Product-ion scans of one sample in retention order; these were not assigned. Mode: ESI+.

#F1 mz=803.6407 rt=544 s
> 184.072,999
> 184.886,31
> 185.076,59
> 197.082,55
> 200.951,60
> 216.911,72
> 218.933,43
> 226.912,42
> 226.949,136
> 239.132,27
> 309.101,29
> 329.009,33
> 330.951,27
> 336.897,45
> 519.370,92
> 656.704,27
> 769.417,35
> 801.608,52

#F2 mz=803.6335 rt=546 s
> 184.071,999
> 185.079,81
> 186.087,40
> 195.006,33
> 196.104,45
> 197.076,35
> 200.952,85
> 216.926,65
> 226.954,82
> 242.941,40
> 270.978,75
> 336.925,65
> 518.371,36
> 519.360,75
> 520.356,71
> 800.646,37
> 801.636,38
> 803.636,201

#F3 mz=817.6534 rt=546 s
> 146.974,54
> 158.966,102
> 184.032,57
> 184.072,999
> 185.081,70
> 209.001,62
> 211.094,110
> 216.919,277
> 226.951,166
> 270.037,44
> 340.922,45
> 352.900,79
> 412.844,47
> 478.835,46
> 533.389,76
> 681.581,52
> 815.627,130
> 817.657,265

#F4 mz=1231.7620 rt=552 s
> 226.950,150
> 259.158,89
> 937.551,89
> 1118.646,194
> 1119.644,135
> 1156.646,106
> 1156.711,93
> 1157.688,630
> 1158.525,93
> 1158.628,259
> 1158.701,519
> 1159.689,195
> 1175.702,147
> 1176.697,102
> 1198.758,199
> 1199.781,177
> 1200.775,106
> 1231.763,999

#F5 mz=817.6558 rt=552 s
> 134.995,61
> 158.967,148
> 184.072,548
> 185.066,52
> 211.088,184
> 216.920,274
> 226.950,233
> 326.897,74
> 342.863,79
> 352.893,82
> 367.227,53
> 533.377,196
> 534.347,95
> 561.418,61
> 607.576,74
> 814.640,69
> 815.636,157
> 817.651,999

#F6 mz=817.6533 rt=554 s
> 95.082,37
> 184.074,197
> 211.094,206
> 216.927,93
> 226.957,65
> 420.894,48
> 478.130,39
> 533.381,154
> 534.340,37
> 534.380,47
> 559.419,42
> 562.401,42
> 607.559,68
> 629.532,39
> 813.614,48
> 814.621,49
> 815.642,429
> 817.650,999

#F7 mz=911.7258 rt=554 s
> 319.222,581
> 320.226,143
> 321.236,97
> 613.483,201
> 614.469,103
> 615.492,492
> 616.467,129
> 616.507,170
> 617.505,70
> 641.510,60
> 653.439,69
> 655.497,150
> 656.496,59
> 657.506,313
> 658.507,95
> 907.752,61
> 909.714,736
> 911.732,999

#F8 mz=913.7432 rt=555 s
> 319.222,315
> 320.223,77
> 321.239,100
> 337.234,48
> 613.473,53
> 614.474,53
> 615.401,48
> 615.492,417
> 616.502,165
> 617.511,44
> 655.492,74
> 657.509,183
> 658.505,100
> 909.724,132
> 910.721,220
> 911.579,57
> 911.734,667
> 913.745,999

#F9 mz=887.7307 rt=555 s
> 216.908,41
> 216.932,42
> 313.260,38
> 321.238,61
> 335.222,88
> 337.231,106
> 588.462,37
> 615.452,52
> 615.496,47
> 629.476,124
> 630.485,46
> 631.497,152
> 632.486,54
> 883.677,45
> 884.709,89
> 885.579,57
> 885.715,777
> 887.726,999

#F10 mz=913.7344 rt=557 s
> 319.171,76
> 319.222,495
> 320.235,82
> 321.233,98
> 613.487,122
> 615.388,78
> 615.437,122
> 615.493,436
> 616.499,190
> 617.507,94
> 655.466,127
> 656.496,82
> 657.509,212
> 658.519,91
> 909.705,239
> 910.721,368
> 911.727,999
> 913.743,985

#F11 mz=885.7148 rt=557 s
> 158.960,49
> 216.864,47
> 216.923,113
> 226.942,158
> 293.194,62
> 311.226,66
> 335.221,81
> 337.216,143
> 352.891,84
> 551.514,55
> 591.522,61
> 615.495,93
> 629.466,110
> 630.496,80
> 631.483,140
> 632.493,47
> 883.701,149
> 885.714,999

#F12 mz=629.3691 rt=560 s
> 135.003,53
> 158.962,83
> 206.895,68
> 216.913,152
> 218.920,102
> 226.952,229
> 227.959,73
> 229.998,57
> 263.028,52
> 309.989,58
> 389.100,55
> 629.363,999

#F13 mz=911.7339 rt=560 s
> 158.970,94
> 216.925,104
> 226.955,148
> 319.220,406
> 320.227,178
> 337.227,107
> 613.477,226
> 614.479,95
> 615.497,167
> 616.469,125
> 631.496,102
> 655.486,119
> 657.510,321
> 658.520,151
> 840.647,97
> 909.578,100
> 909.711,413
> 911.731,999

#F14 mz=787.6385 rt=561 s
> 135.001,43
> 158.970,54
> 175.038,37
> 184.024,42
> 184.071,999
> 185.073,96
> 209.086,49
> 209.113,182
> 211.094,96
> 216.922,69
> 218.921,66
> 226.952,153
> 242.936,37
> 267.266,46
> 274.885,46
> 531.407,68
> 785.532,80
> 787.642,507

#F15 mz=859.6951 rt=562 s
> 135.004,69
> 158.965,104
> 200.941,91
> 216.922,253
> 218.919,92
> 226.950,263
> 309.200,83
> 337.230,82
> 339.251,65
> 352.904,90
> 362.930,71
> 542.459,65
> 631.454,67
> 856.133,195
> 856.209,597
> 857.198,999
> 857.730,88
> 859.694,363

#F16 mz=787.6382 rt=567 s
> 135.003,87
> 158.966,75
> 184.071,999
> 209.083,62
> 209.114,261
> 211.091,324
> 216.913,92
> 216.925,107
> 226.945,151
> 241.067,64
> 503.372,78
> 505.339,108
> 531.405,120
> 532.392,58
> 533.338,60
> 533.371,74
> 601.492,63
> 787.643,853

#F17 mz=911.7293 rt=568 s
> 158.965,104
> 200.949,96
> 216.922,96
> 218.913,61
> 226.950,192
> 319.221,333
> 321.250,77
> 613.456,59
> 614.495,67
> 615.481,236
> 616.501,173
> 655.480,210
> 656.490,140
> 657.501,346
> 658.515,75
> 909.610,58
> 909.720,306
> 911.737,999

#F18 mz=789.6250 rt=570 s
> 158.965,84
> 184.071,737
> 185.042,86
> 187.136,82
> 208.897,89
> 209.116,430
> 210.117,105
> 211.095,391
> 226.949,226
> 244.974,84
> 314.998,83
> 482.373,80
> 483.372,119
> 505.341,183
> 506.347,140
> 533.382,200
> 787.651,747
> 789.624,999

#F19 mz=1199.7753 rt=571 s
> 150.071,14
> 589.481,14
> 1197.517,14
> 1197.652,18
> 1197.785,64
> 1199.781,999

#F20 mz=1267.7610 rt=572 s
> 1197.776,44
> 1198.752,44
> 1199.504,69
> 1199.782,999
> 1200.607,100
> 1200.789,801
> 1201.389,51
> 1201.665,77
> 1201.804,385
> 1202.704,58
> 1202.760,94
> 1202.835,82
> 1203.849,45

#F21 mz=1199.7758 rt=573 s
> 314.282,18
> 352.883,19
> 468.802,17
> 564.115,17
> 729.298,23
> 870.848,18
> 1197.650,25
> 1197.771,36
> 1199.779,999

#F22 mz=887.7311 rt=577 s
> 216.919,451
> 226.952,403
> 270.978,84
> 309.163,78
> 335.223,91
> 337.222,107
> 339.245,77
> 352.906,106
> 410.842,142
> 420.882,100
> 603.459,90
> 616.511,83
> 631.484,198
> 633.468,107
> 883.707,83
> 884.703,152
> 885.711,513
> 887.724,999

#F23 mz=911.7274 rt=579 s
> 136.007,98
> 158.965,152
> 226.948,219
> 270.965,109
> 319.221,243
> 333.203,85
> 613.450,87
> 615.495,151
> 617.505,100
> 629.456,89
> 631.474,112
> 655.477,255
> 656.452,106
> 656.510,135
> 657.475,151
> 657.512,335
> 909.704,236
> 911.729,999

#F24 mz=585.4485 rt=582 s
> 158.961,102
> 175.052,45
> 176.061,53
> 193.084,75
> 200.950,48
> 216.923,63
> 226.949,76
> 227.933,42
> 244.980,67
> 248.870,76
> 256.235,46
> 312.867,42
> 325.180,46
> 529.379,67
> 585.448,999

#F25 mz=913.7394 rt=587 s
> 176.066,103
> 200.951,71
> 216.910,134
> 226.948,171
> 319.216,213
> 321.239,102
> 615.493,165
> 616.486,96
> 655.492,333
> 656.494,108
> 657.515,194
> 658.505,100
> 909.706,82
> 910.689,171
> 910.752,111
> 911.660,278
> 911.727,904
> 913.737,999

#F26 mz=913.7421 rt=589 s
> 200.952,70
> 216.920,125
> 226.947,87
> 293.207,80
> 319.225,114
> 613.469,61
> 615.449,69
> 615.498,156
> 616.482,102
> 655.485,235
> 656.487,102
> 657.429,61
> 657.506,208
> 658.493,80
> 909.726,65
> 911.616,94
> 911.731,579
> 913.741,999

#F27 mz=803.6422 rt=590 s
> 184.079,94
> 200.954,59
> 216.922,89
> 225.110,453
> 226.908,55
> 226.948,223
> 270.967,100
> 326.892,45
> 394.872,50
> 519.313,74
> 519.329,86
> 520.371,52
> 547.389,94
> 548.405,74
> 579.538,46
> 580.516,44
> 643.506,58
> 803.638,999

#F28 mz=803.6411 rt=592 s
> 158.964,73
> 184.059,35
> 184.078,68
> 200.955,43
> 216.921,38
> 225.106,329
> 226.120,64
> 226.952,100
> 270.980,49
> 497.380,35
> 519.356,77
> 525.412,35
> 547.356,66
> 547.391,72
> 548.400,57
> 579.527,67
> 601.520,36
> 803.637,999

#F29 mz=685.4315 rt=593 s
> 685.432,999

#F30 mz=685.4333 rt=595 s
> 685.433,999

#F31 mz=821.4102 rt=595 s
> 211.092,27
> 216.917,44
> 226.946,38
> 352.899,26
> 685.208,21
> 685.433,999
> 686.235,27
> 686.440,401
> 687.435,100
> 688.459,27
> 703.444,35
> 817.643,30
> 818.670,40
> 819.666,47

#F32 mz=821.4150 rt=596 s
> 153.141,35
> 157.085,143
> 158.126,37
> 158.964,35
> 211.073,31
> 211.095,64
> 216.925,142
> 226.952,193
> 352.866,34
> 685.436,999
> 686.275,60
> 686.320,37
> 686.438,371
> 687.439,115
> 726.461,37
> 817.657,60
> 818.664,60
> 819.659,39

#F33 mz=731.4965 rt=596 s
> 184.078,33
> 216.925,51
> 226.952,73
> 270.982,23
> 607.380,24
> 685.415,40
> 686.303,30
> 686.443,635
> 687.224,22
> 687.302,39
> 687.445,999
> 688.328,22
> 688.450,299
> 689.450,34

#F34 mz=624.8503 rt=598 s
> 158.965,417
> 162.020,57
> 216.924,508
> 218.904,97
> 226.905,72
> 226.951,531
> 309.936,55
> 352.884,59
> 373.960,64
> 395.975,53
> 477.990,167
> 540.001,177
> 558.013,63
> 621.888,70
> 621.948,239
> 622.032,999
> 623.030,391
> 623.327,56

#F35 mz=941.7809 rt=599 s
> 158.968,123
> 216.924,143
> 226.946,260
> 270.976,137
> 319.232,131
> 641.508,134
> 643.532,132
> 644.546,115
> 655.490,138
> 657.517,175
> 685.440,104
> 803.648,156
> 804.627,130
> 937.751,150
> 938.756,130
> 939.680,339
> 939.751,970
> 941.768,999

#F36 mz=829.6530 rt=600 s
> 158.963,178
> 200.953,88
> 216.928,516
> 218.920,139
> 225.111,340
> 226.953,999
> 253.145,86
> 286.892,70
> 352.882,99
> 362.925,114
> 420.874,176
> 430.923,113
> 545.383,139
> 547.398,94
> 548.370,71
> 559.496,70
> 649.522,74
> 829.657,589

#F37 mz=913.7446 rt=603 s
> 158.962,36
> 226.950,77
> 319.221,131
> 321.235,49
> 322.240,32
> 613.474,79
> 614.473,39
> 615.488,192
> 616.442,44
> 616.501,65
> 627.466,31
> 655.485,86
> 656.494,51
> 657.500,83
> 658.512,49
> 910.725,36
> 911.731,795
> 913.743,999

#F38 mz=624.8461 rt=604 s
> 158.962,142
> 216.924,260
> 218.913,85
> 226.915,52
> 226.949,410
> 351.947,61
> 372.960,51
> 393.969,52
> 413.972,67
> 455.985,74
> 475.989,50
> 477.985,53
> 539.991,145
> 558.009,111
> 621.884,45
> 622.028,999
> 622.967,57
> 623.033,159

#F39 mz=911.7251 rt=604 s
> 158.965,30
> 218.923,29
> 226.947,72
> 319.219,93
> 320.222,38
> 321.240,54
> 333.201,29
> 335.217,36
> 613.474,100
> 614.481,42
> 615.371,22
> 615.483,162
> 616.488,62
> 655.486,93
> 656.500,52
> 657.492,77
> 909.714,60
> 911.730,999

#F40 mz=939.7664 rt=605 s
> 216.927,94
> 226.951,77
> 319.223,120
> 320.222,49
> 321.238,38
> 362.927,39
> 641.456,53
> 641.509,73
> 642.502,64
> 643.402,39
> 643.511,108
> 644.519,39
> 655.493,140
> 656.473,44
> 657.509,95
> 937.637,62
> 937.738,266
> 939.765,999

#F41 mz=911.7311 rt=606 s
> 158.962,16
> 226.953,61
> 319.224,92
> 321.233,37
> 333.195,18
> 613.474,84
> 614.480,32
> 615.410,16
> 615.489,124
> 616.499,55
> 617.489,20
> 655.490,98
> 656.436,19
> 656.501,57
> 657.501,53
> 658.493,21
> 909.717,56
> 911.728,999

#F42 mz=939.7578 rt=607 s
> 226.945,108
> 270.978,43
> 319.184,52
> 319.222,74
> 320.217,37
> 321.245,49
> 394.882,46
> 641.445,47
> 641.507,111
> 642.485,42
> 643.534,137
> 653.469,39
> 655.488,135
> 656.495,43
> 657.475,37
> 803.614,54
> 937.743,355
> 939.765,999

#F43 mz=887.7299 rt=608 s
> 134.999,80
> 216.921,291
> 226.951,210
> 335.221,112
> 336.221,79
> 337.222,102
> 344.858,81
> 352.896,108
> 615.495,113
> 629.482,76
> 631.493,138
> 632.491,89
> 822.646,261
> 823.642,103
> 883.721,79
> 884.696,189
> 885.715,642
> 887.733,999

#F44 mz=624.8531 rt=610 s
> 158.966,129
> 216.923,483
> 218.921,88
> 226.952,479
> 287.941,43
> 395.967,46
> 413.963,51
> 414.929,50
> 415.963,63
> 475.991,46
> 477.980,108
> 539.937,44
> 540.003,174
> 558.020,103
> 621.901,69
> 622.030,999
> 622.947,48
> 623.036,166

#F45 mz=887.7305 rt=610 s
> 158.969,76
> 216.923,288
> 226.951,401
> 290.193,81
> 337.204,143
> 352.898,177
> 410.854,108
> 615.487,80
> 627.445,89
> 629.433,76
> 631.454,101
> 822.638,283
> 823.649,154
> 883.696,115
> 884.679,163
> 885.614,131
> 885.718,633
> 887.743,999

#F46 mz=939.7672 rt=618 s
> 200.945,16
> 226.954,64
> 270.981,19
> 319.216,114
> 641.513,183
> 642.508,64
> 643.530,105
> 644.518,39
> 645.541,18
> 653.468,38
> 654.467,27
> 655.495,77
> 656.483,26
> 657.485,17
> 803.649,19
> 937.473,17
> 937.747,646
> 939.763,999

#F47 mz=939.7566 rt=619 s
> 226.944,73
> 270.973,31
> 319.223,145
> 320.218,24
> 641.508,170
> 642.512,78
> 643.524,82
> 644.526,44
> 653.473,43
> 654.488,23
> 655.453,53
> 655.490,66
> 656.493,38
> 657.497,32
> 937.502,29
> 937.577,44
> 937.742,613
> 939.761,999

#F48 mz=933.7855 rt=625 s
> 135.001,400
> 216.926,331
> 226.953,938
> 227.964,204
> 243.932,191
> 284.915,229
> 303.147,213
> 319.211,597
> 341.296,195
> 355.239,213
> 394.881,238
> 641.497,999
> 642.518,286
> 653.475,447
> 655.508,195
> 930.753,293
> 931.770,570
> 933.780,475

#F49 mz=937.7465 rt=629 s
> 158.960,20
> 216.924,16
> 226.954,43
> 270.975,28
> 319.217,116
> 320.224,32
> 641.413,20
> 641.511,129
> 642.517,88
> 643.522,64
> 644.542,14
> 653.466,63
> 654.477,23
> 655.496,80
> 933.736,15
> 934.765,19
> 935.742,26
> 937.744,999

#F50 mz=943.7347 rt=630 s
> 226.952,153
> 319.222,124
> 320.230,119
> 352.900,66
> 641.472,63
> 641.514,136
> 642.506,123
> 643.530,145
> 655.493,80
> 938.734,70
> 939.591,85
> 939.654,122
> 939.762,714
> 940.620,118
> 940.768,999
> 941.643,101
> 941.765,398
> 943.738,172

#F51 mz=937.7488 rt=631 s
> 135.004,22
> 200.954,20
> 216.926,23
> 226.947,32
> 319.221,127
> 320.197,23
> 320.225,37
> 641.513,170
> 642.515,75
> 643.522,43
> 644.537,24
> 653.476,34
> 654.485,41
> 655.486,42
> 933.771,32
> 934.778,27
> 935.732,30
> 937.748,999

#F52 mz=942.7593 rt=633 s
> 226.950,61
> 270.973,37
> 319.215,102
> 320.228,56
> 641.498,92
> 642.504,57
> 643.532,66
> 644.528,39
> 655.456,43
> 655.485,61
> 656.499,53
> 937.729,40
> 938.746,384
> 939.586,57
> 939.762,999
> 940.513,38
> 940.612,65
> 940.766,618

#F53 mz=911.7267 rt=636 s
> 158.965,22
> 226.944,81
> 291.196,26
> 319.223,85
> 362.920,23
> 613.448,74
> 613.487,40
> 614.455,30
> 615.455,40
> 615.495,50
> 627.464,24
> 655.458,28
> 655.492,54
> 656.482,33
> 657.511,23
> 908.713,32
> 909.703,71
> 911.728,999

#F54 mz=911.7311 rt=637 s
> 176.061,30
> 226.949,125
> 291.190,30
> 319.225,144
> 321.244,31
> 337.235,33
> 613.476,60
> 614.489,38
> 615.489,99
> 616.479,30
> 627.465,36
> 629.455,32
> 655.473,74
> 656.499,38
> 657.509,39
> 907.672,34
> 909.699,39
> 911.734,999

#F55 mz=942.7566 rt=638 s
> 226.948,151
> 270.981,59
> 319.219,115
> 320.223,68
> 641.505,118
> 642.510,101
> 643.532,49
> 654.459,48
> 655.480,68
> 656.492,55
> 938.580,48
> 938.639,100
> 938.753,506
> 939.626,100
> 939.759,999
> 940.614,48
> 940.759,510
> 942.746,97

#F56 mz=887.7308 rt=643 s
> 158.961,69
> 200.952,126
> 226.947,147
> 290.213,74
> 335.216,143
> 337.230,206
> 575.458,91
> 631.441,79
> 631.497,248
> 632.471,99
> 632.505,93
> 883.705,128
> 884.714,173
> 885.559,75
> 885.625,140
> 885.679,277
> 885.734,348
> 887.728,999

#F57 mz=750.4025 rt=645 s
> 135.005,250
> 146.987,50
> 216.927,89
> 226.951,364
> 270.966,91
> 410.850,55
> 430.899,47
> 447.266,54
> 488.847,76
> 709.258,138
> 709.372,999
> 710.379,481
> 711.213,66
> 711.391,470
> 712.378,259

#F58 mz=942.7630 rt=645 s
> 111.048,58
> 158.958,70
> 226.949,354
> 270.974,76
> 319.202,171
> 320.228,113
> 321.235,70
> 362.920,87
> 464.910,71
> 479.912,57
> 641.504,118
> 642.515,172
> 937.728,134
> 938.757,519
> 939.761,999
> 940.647,125
> 940.766,473
> 942.762,158

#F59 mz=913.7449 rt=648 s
> 158.958,86
> 226.949,230
> 270.964,121
> 337.246,117
> 340.255,67
> 352.883,69
> 372.976,73
> 615.483,84
> 615.518,82
> 631.487,108
> 632.491,128
> 657.495,111
> 660.498,80
> 910.729,72
> 911.504,87
> 911.611,92
> 911.725,656
> 913.752,999

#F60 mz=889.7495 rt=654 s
> 158.963,58
> 226.948,178
> 337.238,223
> 338.244,34
> 339.249,136
> 551.501,39
> 573.461,34
> 631.484,107
> 632.487,75
> 633.506,109
> 634.507,56
> 686.601,55
> 686.648,35
> 745.593,64
> 886.674,60
> 886.741,67
> 887.735,693
> 889.745,999

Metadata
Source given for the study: animalia
MS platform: maXis
Preparation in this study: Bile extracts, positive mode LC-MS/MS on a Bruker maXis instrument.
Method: positive mode LC-MS/MS, maXis
Material: bile
Title: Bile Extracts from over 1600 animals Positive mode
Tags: Bile Acids, Animals, Bile Salts
